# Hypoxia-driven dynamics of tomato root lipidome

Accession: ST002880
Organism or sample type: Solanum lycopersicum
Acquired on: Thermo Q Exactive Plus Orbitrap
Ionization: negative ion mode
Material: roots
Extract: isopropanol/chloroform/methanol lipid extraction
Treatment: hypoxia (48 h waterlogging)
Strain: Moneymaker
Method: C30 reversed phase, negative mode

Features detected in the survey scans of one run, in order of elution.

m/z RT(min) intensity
159.978 38.50 2.4e5
115.879 38.50 1.0e5
328.831 38.50 1.0e5
326.888 38.50 9.7e4
144.866 38.50 9.0e4
328.810 38.50 8.2e4
116.886 38.50 7.9e4
216.879 38.52 5.7e5
100.925 38.52 4.5e5
101.932 38.52 4.4e5
224.880 38.52 4.3e5
221.878 38.52 3.9e5
218.877 38.52 3.4e5
190.888 38.52 2.6e5
335.856 38.52 2.4e5
184.889 38.52 1.8e5
187.888 38.52 1.7e5
242.906 38.52 1.7e5
260.899 38.52 1.5e5
186.887 38.52 1.2e5
275.896 38.52 1.1e5
144.916 38.52 1.0e5
192.890 38.52 9.7e4
116.924 38.52 9.1e4
116.887 38.52 7.5e4
336.856 38.55 4.2e5
130.928 38.55 2.7e5
333.856 38.55 2.4e5
330.857 38.55 2.2e5
188.887 38.55 1.6e5
115.916 38.55 8.5e4
259.901 38.57 5.5e5
334.855 38.57 2.6e5
256.906 38.57 2.6e5
201.858 38.57 2.5e5
335.912 38.57 2.4e5
417.876 38.57 1.9e5
115.959 38.57 9.7e4
144.978 38.57 8.4e4
134.893 38.59 4.3e5
244.849 38.59 2.0e5
228.853 38.59 1.2e5
351.907 38.59 8.7e4
202.857 38.59 6.7e4
193.038 38.59 6.6e4
134.921 38.60 1.4e5
198.864 38.60 1.3e5
102.931 38.60 1.1e5
115.915 38.60 1.1e5
193.931 38.64 8.1e4
117.918 38.64 3.8e5
216.853 38.64 1.5e5
293.176 38.66 4.5e5
131.034 38.66 4.5e5
159.065 38.66 4.3e5
117.018 38.66 2.8e5
279.072 38.66 1.5e5
128.034 38.66 1.3e5
185.081 38.66 1.3e5
163.024 38.66 1.2e5
171.065 38.66 1.1e5
221.082 38.66 1.0e5
145.086 38.66 9.8e4
115.879 38.66 9.8e4
131.070 38.66 9.5e4
186.113 38.66 9.4e4
201.113 38.66 9.4e4
150.888 38.66 9.2e4
112.981 38.66 6.8e4
117.054 38.66 6.5e4
118.923 38.69 4.0e5
115.960 38.69 8.5e4
147.920 38.71 2.0e5
101.940 38.71 1.0e5
144.980 38.78 7.2e4
113.023 38.80 6.5e4
134.921 38.81 1.2e5
148.938 38.82 1.0e5
144.917 38.83 9.8e4
117.918 38.84 3.7e5
144.917 38.84 9.0e4
148.918 38.85 1.6e5
115.915 38.85 9.7e4
144.866 38.85 7.6e4
293.176 38.85 2.5e5
159.065 38.85 1.9e5
201.113 38.85 6.4e4
134.893 38.89 4.8e5
101.932 38.98 3.1e5
101.940 38.98 1.4e5
118.923 38.99 4.1e5
115.880 38.99 7.9e4
144.916 39.01 8.7e4
115.915 39.02 8.6e4
134.893 39.05 4.3e5
117.918 39.05 3.5e5
144.978 39.05 7.3e4
113.023 39.05 6.7e4
142.928 39.06 5.7e5
115.915 39.07 8.4e4
